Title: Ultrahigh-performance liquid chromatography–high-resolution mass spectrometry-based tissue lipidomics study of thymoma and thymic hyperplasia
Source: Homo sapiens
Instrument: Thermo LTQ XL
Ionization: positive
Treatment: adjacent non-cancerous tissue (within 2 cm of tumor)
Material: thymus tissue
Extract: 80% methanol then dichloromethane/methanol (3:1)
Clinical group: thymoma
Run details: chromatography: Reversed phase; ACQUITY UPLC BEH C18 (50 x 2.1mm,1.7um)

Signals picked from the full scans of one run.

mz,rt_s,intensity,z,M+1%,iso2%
102.127,830,4.5e5,-,-,-
132.101,830,1.2e5,-,-,-
117.138,830,5.8e4,-,-,-
102.127,834,4.5e5,-,-,-
102.127,837,4.3e5,-,-,-
102.127,840,4.6e5,-,-,-
121.122,840,1.5e5,-,-,-
132.101,840,1.2e5,-,-,-
174.160,842,1.0e5,-,-,-
429.404,842,9.9e4,1,15,2
177.033,843,1.1e5,-,-,-
102.127,846,4.3e5,-,-,-
437.344,846,2.7e4,-,-,-
102.127,853,4.7e5,-,-,-
121.122,854,2.0e5,-,-,-
118.086,854,1.3e5,-,-,-
488.392,854,8.2e3,-,-,-
102.127,856,4.7e5,-,-,-
436.341,856,1.4e5,-,-,-
516.424,858,3.1e4,1,18,-
102.127,859,4.7e5,-,-,-
118.086,859,1.4e5,-,-,-
174.160,860,1.0e5,-,-,-
624.627,860,3.4e4,1,35,9
132.101,865,1.4e5,-,-,-
494.564,866,1.0e4,-,-,-
177.033,867,1.4e5,-,-,-
544.455,867,3.2e4,-,-,-
470.418,867,8.1e3,-,-,-
121.122,868,2.0e5,-,-,-
698.254,871,6.6e4,1,40,25
121.122,874,2.3e5,-,-,-
102.127,875,4.8e5,1,7,-
522.595,875,2.6e4,1,31,-
647.456,875,8.2e3,1,41,-
177.033,876,1.4e5,-,-,-
118.086,876,1.4e5,-,-,-
794.684,878,2.0e4,1,44,-
718.595,879,1.1e4,1,41,-
600.517,879,7.7e3,-,-,-
102.127,880,5.2e5,-,-,-
132.101,880,1.4e5,-,-,-
572.486,880,1.8e4,1,31,-
550.626,880,1.7e4,-,-,-
792.668,881,9.1e3,-,-,-
102.127,882,4.8e5,-,-,-
820.699,882,1.1e4,-,-,-
121.122,884,2.3e5,-,-,-
660.638,884,2.7e4,1,43,-
766.652,884,1.2e4,-,-,-
102.127,885,4.8e5,-,-,-
615.573,887,1.2e4,-,-,-
121.122,888,2.7e5,-,-,-
134.986,888,9.7e3,-,-,-
238.094,889,9.8e3,-,-,-
102.127,893,4.9e5,-,-,-
708.510,893,1.0e5,1,35,7
657.583,894,9.6e3,-,-,-
118.086,896,1.5e5,-,-,-
680.478,896,4.3e4,1,37,10
614.570,896,4.0e4,-,-,-
628.548,896,1.0e4,-,-,-
102.127,897,5.1e5,-,-,-
121.122,897,3.0e5,-,-,-
638.569,897,9.0e3,-,-,-
619.524,897,8.0e3,-,-,-
132.101,898,1.4e5,1,5,-
640.585,898,9.6e3,1,54,-
102.127,900,4.8e5,-,-,-
656.580,900,2.9e4,-,-,-
599.578,900,7.3e3,-,-,-
102.127,901,4.9e5,-,-,-
118.086,902,1.5e5,-,-,-
174.160,902,1.1e5,-,-,-
568.564,902,1.2e4,-,-,-
800.301,902,8.2e3,-,-,-
102.127,903,4.9e5,-,-,-
775.269,903,2.1e4,1,30,12
746.626,903,8.8e3,-,-,-
103.111,904,6.8e4,-,-,-
772.273,906,1.5e5,1,62,34
102.127,908,5.1e5,-,-,-
174.160,908,1.1e5,-,-,-
103.111,909,7.0e4,-,-,-
102.127,910,4.9e5,-,-,-
597.598,910,1.1e4,-,-,-
121.122,913,3.1e5,-,-,-
768.668,913,7.4e3,1,55,-
596.596,917,3.4e4,-,-,-
822.715,917,1.1e4,1,54,-
598.574,919,1.9e4,-,-,-
121.122,920,3.1e5,-,-,-
177.033,920,1.3e5,-,-,-
121.122,921,3.0e5,-,-,-
118.086,922,1.5e5,-,-,-
715.584,922,1.3e4,1,46,-
121.122,924,3.4e5,-,-,-
760.642,924,1.5e4,1,48,-
932.788,924,1.5e4,1,70,-
670.633,925,5.5e4,-,-,-
